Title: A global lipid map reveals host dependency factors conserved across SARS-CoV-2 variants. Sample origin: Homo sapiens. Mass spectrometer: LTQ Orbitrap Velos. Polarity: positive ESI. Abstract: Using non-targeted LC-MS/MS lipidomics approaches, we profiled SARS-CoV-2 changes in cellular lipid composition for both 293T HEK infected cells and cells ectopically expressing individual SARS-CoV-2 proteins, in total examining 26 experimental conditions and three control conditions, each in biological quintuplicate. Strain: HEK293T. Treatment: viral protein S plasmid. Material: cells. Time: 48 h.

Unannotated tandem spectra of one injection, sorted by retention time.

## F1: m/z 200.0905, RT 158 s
{113.0679, 11%}
{139.1499, 100%}
{139.9949, 21%}
{141.1121, 92%}
{142.1666, 33%}
{159.0707, 36%}
{170.9577, 14%}
{183.0943, 25%}

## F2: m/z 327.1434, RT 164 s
{98.9922, 6%}
{99.9376, 5%}
{112.1120, 6%}
{133.1165, 76%}
{175.0641, 15%}
{177.1777, 34%}
{217.1676, 7%}
{221.1312, 7%}
{227.1454, 9%}
{235.0811, 5%}
{239.2292, 8%}
{240.1247, 8%}
{250.9997, 95%}
{255.7668, 6%}
{265.3273, 6%}
{266.2383, 100%}
{267.3008, 9%}
{269.1171, 6%}
{282.2274, 21%}
{309.2723, 45%}
{310.1436, 6%}
{318.2279, 10%}

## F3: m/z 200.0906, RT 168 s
{88.0551, 16%}
{128.0981, 61%}
{140.1217, 62%}
{154.0394, 41%}
{158.9019, 5%}
{171.2052, 44%}
{182.0988, 100%}
{183.1490, 22%}

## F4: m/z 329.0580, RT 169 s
{98.9848, 21%}
{99.9990, 3%}
{131.0023, 4%}
{141.1041, 3%}
{145.1472, 3%}
{174.9934, 6%}
{183.9018, 3%}
{240.1373, 3%}
{241.8756, 3%}
{256.9119, 4%}
{268.1922, 100%}
{268.2320, 5%}
{268.2648, 8%}
{284.0858, 4%}

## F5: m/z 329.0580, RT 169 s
{175.0858, 3%}
{250.9111, 6%}
{253.0147, 10%}
{255.3082, 7%}
{268.2413, 100%}
{269.2378, 4%}
{297.2181, 5%}
{310.3430, 6%}
{311.2134, 35%}

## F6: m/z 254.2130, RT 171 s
{104.0891, 1%}
{128.9535, 1%}
{129.0694, 1%}
{133.1348, 1%}
{139.1822, 1%}
{178.0568, 5%}
{199.8639, 1%}
{254.2129, 100%}

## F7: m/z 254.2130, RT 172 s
{167.1170, 6%}
{172.1714, 21%}
{195.2469, 49%}
{196.1389, 15%}
{197.0674, 25%}
{236.2583, 100%}

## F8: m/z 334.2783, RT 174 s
{91.0299, 8%}
{97.1108, 12%}
{100.0283, 7%}
{113.0468, 14%}
{123.0352, 9%}
{136.0658, 19%}
{163.1147, 42%}
{190.1455, 13%}
{199.1422, 100%}
{226.1994, 12%}
{227.1205, 9%}
{242.2915, 20%}
{249.1226, 7%}
{262.2138, 27%}
{263.2561, 17%}
{273.2039, 16%}
{276.1819, 27%}
{298.1341, 15%}
{299.1228, 11%}
{302.2321, 9%}
{315.2884, 14%}
{316.2409, 37%}

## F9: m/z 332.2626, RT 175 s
{87.0219, 5%}
{100.1132, 16%}
{136.1296, 8%}
{197.1146, 100%}
{234.1990, 4%}
{240.1815, 27%}
{247.1053, 5%}
{251.0182, 9%}
{256.0579, 3%}
{262.1811, 5%}
{269.0628, 6%}
{270.7032, 11%}
{274.1443, 9%}
{296.0848, 5%}
{297.1404, 7%}
{315.1787, 21%}

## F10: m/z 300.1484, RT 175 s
{159.0045, 6%}
{168.1425, 4%}
{194.2418, 10%}
{200.7907, 7%}
{211.2267, 6%}
{229.1457, 4%}
{238.2352, 9%}
{254.1048, 19%}
{256.3094, 9%}
{268.2375, 44%}
{269.1748, 6%}
{272.3333, 12%}
{278.7638, 12%}
{282.1758, 100%}
{283.2165, 53%}
{283.8558, 3%}

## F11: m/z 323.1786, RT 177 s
{97.1315, 5%}
{105.0220, 12%}
{131.1478, 6%}
{155.0249, 5%}
{169.1593, 9%}
{189.1402, 7%}
{223.1718, 8%}
{240.1731, 9%}
{243.1909, 28%}
{262.1359, 18%}
{262.9211, 9%}
{265.1598, 58%}
{275.3217, 4%}
{277.2197, 29%}
{287.3205, 16%}
{290.2056, 15%}
{291.3438, 19%}
{305.2520, 100%}

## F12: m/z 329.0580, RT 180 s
{179.2117, 4%}
{237.2979, 4%}
{247.0407, 16%}
{251.1188, 8%}
{252.1092, 4%}
{253.0562, 28%}
{255.2172, 9%}
{267.2004, 12%}
{268.2604, 64%}
{271.0514, 4%}
{284.2628, 3%}
{297.2111, 3%}
{301.2124, 3%}
{311.1300, 100%}
{312.1150, 6%}

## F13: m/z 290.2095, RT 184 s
{91.0691, 36%}
{100.0103, 39%}
{202.0888, 47%}
{261.8184, 35%}
{264.8972, 46%}
{269.9152, 37%}
{290.2136, 100%}

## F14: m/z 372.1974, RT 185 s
{129.0656, 30%}
{133.1160, 9%}
{147.0208, 9%}
{147.9415, 10%}
{203.2355, 12%}
{208.0946, 12%}
{242.2569, 14%}
{259.1984, 25%}
{260.1558, 21%}
{270.9118, 20%}
{282.2174, 9%}
{283.2910, 8%}
{287.1094, 8%}
{300.1407, 12%}
{308.3608, 9%}
{309.0926, 16%}
{310.3565, 12%}
{311.3208, 15%}
{313.2266, 21%}
{314.1030, 62%}
{354.3000, 100%}
{355.2380, 15%}

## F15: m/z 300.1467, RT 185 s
{112.9261, 1%}
{170.9959, 1%}
{174.1605, 1%}
{191.1393, 1%}
{194.0107, 1%}
{196.8080, 1%}
{208.0276, 1%}
{210.8963, 1%}
{219.2132, 1%}
{254.2131, 18%}
{255.2149, 4%}
{259.0345, 1%}
{265.8770, 1%}
{300.1460, 100%}

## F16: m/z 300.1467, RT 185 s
{136.1755, 4%}
{194.1820, 8%}
{225.0686, 7%}
{240.2000, 6%}
{242.2790, 4%}
{250.2071, 4%}
{254.2525, 100%}
{255.2550, 15%}
{265.2497, 5%}
{268.1919, 13%}
{281.2146, 7%}
{282.3070, 24%}
{283.1276, 36%}
{283.7609, 4%}

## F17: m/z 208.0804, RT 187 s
{128.9165, 2%}
{192.1630, 2%}
{208.0803, 100%}

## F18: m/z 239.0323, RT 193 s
{90.0114, 97%}
{106.0845, 100%}
{119.8681, 91%}
{153.9760, 94%}
{154.9910, 100%}
{158.9660, 90%}

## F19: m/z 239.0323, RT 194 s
{85.0751, 4%}
{88.1169, 100%}
{89.1120, 9%}
{102.1226, 3%}
{133.0454, 40%}
{168.0714, 9%}
{177.1251, 18%}
{179.1190, 5%}
{180.9626, 4%}
{194.0629, 7%}
{197.2060, 4%}
{221.2162, 25%}
{221.9907, 5%}

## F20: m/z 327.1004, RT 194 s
{99.0736, 9%}
{105.1384, 6%}
{133.0547, 11%}
{175.0624, 20%}
{190.1705, 5%}
{205.0139, 5%}
{240.1390, 4%}
{244.7309, 22%}
{245.7460, 5%}
{250.9980, 100%}
{266.2321, 4%}
{267.1936, 7%}
{282.2424, 5%}
{285.3051, 4%}
{296.3439, 5%}
{309.3483, 48%}

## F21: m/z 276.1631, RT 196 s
{116.0706, 8%}
{121.9799, 3%}
{144.0839, 18%}
{171.1647, 4%}
{172.1207, 7%}
{206.2066, 21%}
{213.1986, 16%}
{218.2207, 100%}
{220.2482, 12%}
{234.9897, 4%}
{258.2591, 11%}
{259.2206, 23%}

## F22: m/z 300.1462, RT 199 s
{91.9855, 1%}
{105.0702, 1%}
{111.0310, 1%}
{133.0655, 2%}
{140.9492, 1%}
{149.0602, 3%}
{165.1972, 1%}
{182.1835, 1%}
{194.0106, 2%}
{195.9769, 1%}
{229.1299, 1%}
{254.2135, 7%}
{255.2155, 3%}
{300.1465, 100%}

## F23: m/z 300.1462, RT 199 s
{99.0045, 8%}
{112.0890, 12%}
{140.1728, 5%}
{149.0368, 10%}
{152.0113, 5%}
{163.0645, 7%}
{163.9300, 5%}
{194.0685, 6%}
{225.2367, 7%}
{230.1368, 9%}
{238.2246, 27%}
{239.2887, 18%}
{240.0369, 9%}
{241.1895, 6%}
{242.8700, 14%}
{254.1679, 100%}
{256.0913, 5%}
{259.0510, 4%}
{268.2291, 23%}
{281.3172, 10%}
{282.2183, 70%}
{283.1403, 44%}

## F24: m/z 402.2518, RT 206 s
{100.0450, 7%}
{122.0785, 5%}
{207.2156, 8%}
{217.1009, 6%}
{232.0849, 11%}
{237.2473, 7%}
{248.8290, 23%}
{271.2180, 20%}
{279.2320, 12%}
{315.3254, 14%}
{316.2662, 12%}
{316.9923, 10%}
{321.0627, 18%}
{324.3579, 11%}
{344.2339, 77%}
{356.2712, 5%}
{359.3822, 6%}
{360.4149, 17%}
{366.3562, 17%}
{367.2495, 12%}
{384.3411, 84%}
{385.2855, 100%}

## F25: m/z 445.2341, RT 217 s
{111.0792, 5%}
{129.0145, 6%}
{155.1303, 54%}
{173.0629, 56%}
{193.1579, 8%}
{199.1282, 4%}
{211.2109, 31%}
{217.0816, 100%}
{241.0352, 6%}
{255.1719, 65%}
{317.2748, 29%}
{327.2859, 5%}
{345.1911, 78%}
{355.1710, 4%}
{363.0546, 7%}
{385.3022, 4%}
{401.2260, 58%}
{401.8512, 6%}
{427.4402, 47%}
{428.4509, 16%}
{429.1738, 37%}
{437.1054, 5%}

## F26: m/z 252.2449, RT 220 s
{125.1377, 78%}
{136.0558, 8%}
{138.0638, 10%}
{152.0772, 10%}
{166.0797, 15%}
{194.0037, 12%}
{207.1715, 100%}
{220.1331, 4%}
{235.2788, 53%}
{243.1836, 21%}

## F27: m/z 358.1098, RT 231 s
{97.0749, 7%}
{214.1113, 6%}
{252.2495, 5%}
{266.1893, 47%}
{268.3275, 9%}
{271.0450, 12%}
{281.2278, 7%}
{283.2469, 7%}
{290.0872, 12%}
{296.1951, 100%}
{297.2073, 44%}
{298.1216, 31%}
{302.2556, 8%}
{311.2031, 12%}
{312.3547, 40%}
{313.2972, 26%}
{314.1974, 8%}
{316.9971, 24%}
{339.2782, 25%}
{340.2290, 47%}
{341.0782, 13%}
{342.1732, 9%}

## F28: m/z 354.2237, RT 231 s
{98.0694, 7%}
{103.0575, 56%}
{164.1867, 8%}
{173.2204, 9%}
{181.2277, 13%}
{186.1884, 7%}
{200.1049, 37%}
{217.1263, 7%}
{219.2367, 24%}
{239.1339, 16%}
{265.2537, 44%}
{267.2971, 9%}
{268.9252, 11%}
{272.2594, 12%}
{296.3140, 6%}
{297.1347, 15%}
{316.3831, 44%}
{318.3491, 78%}
{322.1859, 7%}
{326.3757, 15%}
{336.3502, 100%}
{337.0907, 7%}

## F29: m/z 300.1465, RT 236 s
{95.0332, 1%}
{126.1389, 1%}
{268.2634, 1%}
{280.9836, 1%}
{286.8809, 1%}
{300.1464, 100%}

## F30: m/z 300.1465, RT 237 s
{102.0855, 5%}
{123.1273, 5%}
{134.9449, 9%}
{144.9210, 13%}
{152.1538, 8%}
{158.1660, 19%}
{200.2466, 10%}
{217.2503, 4%}
{218.1748, 43%}
{219.1659, 23%}
{226.2250, 34%}
{238.2260, 62%}
{239.7281, 14%}
{244.1880, 16%}
{254.2953, 99%}
{264.2633, 12%}
{265.2401, 12%}
{281.7758, 100%}
{283.2265, 55%}

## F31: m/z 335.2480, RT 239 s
{238.2179, 79%}
{274.1948, 100%}
{299.2696, 4%}
{335.2479, 26%}

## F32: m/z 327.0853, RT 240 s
{98.9848, 6%}
{116.0712, 54%}
{194.0103, 100%}
{282.2438, 9%}

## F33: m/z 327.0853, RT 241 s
{116.0184, 100%}
{193.9773, 72%}
{250.9370, 21%}
{267.2043, 4%}
{282.2918, 13%}
{309.2640, 14%}

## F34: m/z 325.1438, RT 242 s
{142.9139, 100%}
{154.0143, 6%}
{158.1633, 17%}
{187.0620, 61%}
{205.0644, 8%}
{218.9235, 10%}
{222.0464, 11%}
{225.2006, 16%}
{226.2433, 6%}
{239.2608, 8%}
{242.8499, 10%}
{264.3147, 22%}
{266.2592, 6%}
{267.2596, 9%}
{267.8725, 18%}
{273.2107, 10%}
{280.2501, 23%}
{281.0057, 6%}
{289.2171, 17%}
{293.2215, 14%}
{307.2222, 63%}
{308.2426, 56%}

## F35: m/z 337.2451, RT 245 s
{238.2180, 56%}
{240.2240, 4%}
{276.1919, 100%}
{299.2706, 9%}
{337.2440, 52%}

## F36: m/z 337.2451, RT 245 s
{238.1879, 12%}
{275.3188, 4%}
{276.1740, 100%}
{299.2931, 17%}
{301.3116, 4%}

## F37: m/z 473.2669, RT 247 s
{163.0458, 13%}
{240.8915, 23%}
{253.0819, 12%}
{254.7515, 12%}
{294.7798, 11%}
{311.1117, 22%}
{325.2156, 14%}
{333.0529, 10%}
{342.1591, 10%}
{367.1612, 17%}
{385.1394, 20%}
{388.0400, 15%}
{391.1983, 18%}
{394.8834, 15%}
{412.2640, 11%}
{412.9751, 29%}
{415.3451, 100%}
{429.4208, 11%}
{431.0401, 14%}
{437.3338, 11%}
{455.2848, 63%}
{456.2931, 69%}

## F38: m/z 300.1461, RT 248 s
{153.1934, 3%}
{225.1678, 3%}
{238.1958, 100%}
{239.2316, 40%}
{240.3016, 4%}
{241.1905, 4%}
{253.1655, 3%}
{281.1706, 19%}
{282.3266, 34%}
{283.3341, 11%}

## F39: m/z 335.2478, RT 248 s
{238.2176, 100%}
{274.1945, 77%}
{299.2707, 9%}
{335.2477, 21%}

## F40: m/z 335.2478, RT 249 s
{238.2558, 10%}
{274.2202, 100%}
{299.2611, 28%}

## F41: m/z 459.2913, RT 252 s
{239.1961, 5%}
{240.9731, 5%}
{295.1604, 72%}
{399.0875, 6%}
{399.9542, 11%}
{401.1856, 100%}
{441.6845, 11%}
{442.4180, 36%}
{450.2746, 6%}

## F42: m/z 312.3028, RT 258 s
{93.0093, 4%}
{121.0135, 4%}
{123.1651, 16%}
{129.1611, 7%}
{149.1083, 32%}
{150.0742, 16%}
{152.1528, 4%}
{159.1791, 8%}
{182.0633, 5%}
{195.1585, 9%}
{222.2716, 10%}
{242.1890, 3%}
{253.2209, 20%}
{254.2320, 7%}
{267.1323, 3%}
{270.2756, 11%}
{280.2710, 11%}
{281.1997, 6%}
{284.3535, 11%}
{294.1689, 100%}
{295.2371, 42%}

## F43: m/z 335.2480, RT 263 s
{238.2179, 63%}
{274.1948, 100%}
{299.2702, 8%}
{335.2477, 20%}

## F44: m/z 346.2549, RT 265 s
{102.0893, 8%}
{118.0430, 3%}
{119.1044, 16%}
{200.1497, 15%}
{214.1794, 5%}
{243.2940, 4%}
{254.2762, 25%}
{264.2436, 6%}
{284.2433, 100%}
{285.2575, 67%}
{305.1364, 7%}
{327.3088, 35%}
{328.2732, 25%}

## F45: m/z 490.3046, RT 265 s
{125.0923, 10%}
{150.9268, 12%}
{157.0470, 27%}
{163.1931, 10%}
{252.2935, 43%}
{260.1764, 9%}
{282.2645, 10%}
{284.7144, 10%}
{294.9621, 17%}
{346.2459, 15%}
{384.1696, 31%}
{389.2383, 26%}
{392.2412, 27%}
{403.1312, 15%}
{409.0888, 50%}
{430.3362, 34%}
{432.3247, 81%}
{462.5119, 12%}
{471.3232, 13%}
{472.3379, 98%}
{473.3115, 100%}
{480.6895, 13%}

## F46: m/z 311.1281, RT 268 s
{142.9395, 41%}
{149.0607, 100%}
{311.1280, 75%}

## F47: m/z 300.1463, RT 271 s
{93.9980, 1%}
{95.9001, 1%}
{103.9395, 1%}
{109.0450, 1%}
{126.0357, 1%}
{223.1137, 2%}
{225.9276, 1%}
{238.2182, 4%}
{239.2214, 7%}
{254.2010, 1%}
{268.2653, 1%}
{273.7182, 1%}
{282.6868, 1%}
{286.1880, 1%}
{300.1461, 100%}

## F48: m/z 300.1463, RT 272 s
{193.0818, 3%}
{238.2903, 100%}
{239.1945, 43%}
{253.1853, 8%}
{254.2419, 16%}
{258.2568, 3%}
{264.3114, 4%}
{268.2158, 7%}
{281.0812, 9%}
{282.2924, 30%}
{283.2499, 21%}

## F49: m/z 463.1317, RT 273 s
{108.9407, 5%}
{223.2302, 5%}
{280.9724, 6%}
{295.0498, 7%}
{328.8444, 16%}
{343.1521, 8%}
{358.3733, 11%}
{365.3251, 7%}
{376.2979, 10%}
{377.2740, 9%}
{381.0088, 24%}
{390.7967, 9%}
{402.4089, 10%}
{403.2082, 13%}
{404.1977, 6%}
{405.2720, 12%}
{407.1875, 9%}
{418.3796, 15%}
{421.4349, 14%}
{445.2980, 64%}
{446.1450, 100%}
{454.8918, 6%}

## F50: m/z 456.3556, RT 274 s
{113.1322, 8%}
{115.8797, 4%}
{117.0916, 5%}
{119.1149, 4%}
{124.8398, 6%}
{133.0867, 100%}
{157.1585, 5%}
{158.9010, 5%}
{177.1133, 37%}
{201.1854, 15%}
{208.2098, 4%}
{245.2116, 8%}
{257.8382, 5%}
{283.1473, 4%}
{310.7972, 5%}
{327.2012, 10%}
{358.3479, 9%}
{404.2301, 5%}
{423.4823, 5%}
{424.4962, 5%}

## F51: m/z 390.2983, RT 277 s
{143.9911, 8%}
{156.9962, 5%}
{160.1684, 20%}
{240.2973, 7%}
{255.2987, 15%}
{266.1976, 24%}
{269.2457, 3%}
{282.3219, 4%}
{286.2737, 29%}
{287.3485, 3%}
{300.2234, 39%}
{301.1887, 19%}
{315.3301, 60%}
{327.3283, 65%}
{329.2159, 100%}
{329.9430, 3%}
{332.7110, 4%}

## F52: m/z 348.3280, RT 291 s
{91.1015, 21%}
{240.2164, 41%}
{254.2979, 8%}
{255.2314, 14%}
{256.2746, 100%}
{330.2703, 10%}

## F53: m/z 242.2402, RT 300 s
{96.0928, 5%}
{123.0359, 3%}
{166.2001, 4%}
{183.1763, 47%}
{184.1920, 100%}
{212.2130, 8%}
{213.1611, 24%}
{214.1722, 3%}

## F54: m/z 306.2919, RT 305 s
{206.1765, 17%}
{207.1012, 29%}
{208.0796, 20%}
{220.9521, 27%}
{260.0287, 14%}
{270.1841, 27%}
{278.2042, 43%}
{288.3409, 46%}
{289.2787, 100%}

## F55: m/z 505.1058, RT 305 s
{133.0616, 15%}
{170.9227, 4%}
{188.0495, 4%}
{320.1351, 10%}
{322.9271, 8%}
{341.2009, 4%}
{357.1553, 7%}
{365.1730, 4%}
{377.2696, 4%}
{407.2979, 10%}
{412.2972, 12%}
{418.4325, 10%}
{423.3895, 9%}
{428.3710, 12%}
{445.2419, 19%}
{468.8254, 4%}
{475.4394, 12%}
{487.3370, 100%}
{488.4435, 46%}

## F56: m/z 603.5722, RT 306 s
{240.0644, 15%}
{241.2366, 6%}
{299.7139, 3%}
{301.2512, 52%}
{302.2597, 100%}
{303.2838, 37%}
{323.2992, 18%}
{419.3329, 3%}
{421.2184, 11%}
{521.1215, 4%}
{524.8860, 15%}
{542.3022, 8%}
{583.9348, 3%}
{586.2412, 4%}

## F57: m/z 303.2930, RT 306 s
{240.2338, 17%}
{241.2370, 30%}
{242.2401, 100%}
{303.2926, 28%}

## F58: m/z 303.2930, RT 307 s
{240.2495, 22%}
{241.2444, 100%}
{242.2349, 82%}

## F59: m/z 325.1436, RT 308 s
{142.8480, 32%}
{262.2626, 11%}
{263.2010, 100%}
{264.3013, 20%}
{307.2607, 5%}

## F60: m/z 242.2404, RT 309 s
{85.1181, 15%}
{95.9361, 5%}
{109.1084, 27%}
{110.1297, 9%}
{183.1560, 34%}
{184.2342, 100%}
{213.2213, 91%}
{214.1608, 5%}

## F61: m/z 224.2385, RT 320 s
{58.0791, 7%}
{151.1832, 40%}
{164.1939, 51%}
{178.0548, 60%}
{181.1861, 28%}
{183.1740, 13%}
{192.2210, 8%}
{196.1930, 52%}
{206.2233, 100%}
{207.1868, 13%}
{208.1553, 56%}

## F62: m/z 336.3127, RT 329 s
{97.1359, 5%}
{108.0909, 6%}
{146.8779, 5%}
{151.1121, 6%}
{165.8056, 5%}
{173.8735, 5%}
{191.2352, 5%}
{218.2589, 5%}
{225.0254, 5%}
{262.2054, 5%}
{274.1931, 9%}
{275.1983, 100%}
{296.2822, 5%}
{319.0627, 5%}
{334.6535, 5%}

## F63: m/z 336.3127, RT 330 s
{244.2795, 9%}
{274.3444, 15%}
{275.2236, 100%}
{276.1911, 8%}
{300.3007, 12%}
{305.2269, 4%}
{317.6934, 5%}
{318.3394, 13%}
{319.3653, 56%}
